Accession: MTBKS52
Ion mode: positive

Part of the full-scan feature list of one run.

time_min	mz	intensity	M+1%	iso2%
18.00	223.990	1.5e1	-	-
18.00	493.728	1.3e1	-	-
18.01	158.008	2.5e1	-	-
18.01	140.995	1.8e1	-	-
18.01	185.919	1.0e1	-	-
18.02	115.969	4.4e1	-	-
18.02	125.474	1.4e1	-	-
18.03	144.989	1.8e1	-	-
18.03	206.926	1.2e1	-	-
18.04	127.459	1.9e1	-	-
18.04	300.901	1.9e1	-	-
18.05	247.953	1.4e1	-	-
18.05	153.952	1.0e1	-	-
18.05	246.940	1.0e1	-	-
18.06	259.892	4.6e1	-	-
18.06	361.799	1.9e1	-	-
18.06	421.797	1.1e1	-	-
18.07	115.970	4.2e1	-	-
18.07	276.899	2.6e1	-	-
18.07	184.992	2.4e1	-	-
18.08	480.727	3.7e1	-	-
18.08	509.738	2.2e1	-	-
18.08	217.870	1.7e1	-	-
18.09	334.791	1.2e1	-	-
18.10	147.971	4.2e1	-	-
18.10	247.867	2.4e1	-	-
18.10	149.958	2.4e1	-	-
18.10	117.938	2.4e1	-	-
18.10	183.997	1.8e1	-	-
18.10	305.898	1.6e1	-	-
18.10	156.969	2.8e1	-	-
18.10	248.870	1.4e1	-	-
18.10	289.899	1.3e1	-	-
18.10	165.989	1.2e1	-	-
18.10	235.874	1.0e1	-	-
18.12	112.019	1.7e1	-	-
18.13	361.805	2.1e1	-	-
18.13	131.975	1.7e1	-	-
18.13	285.904	1.5e1	-	-
18.14	241.888	3.7e1	-	-
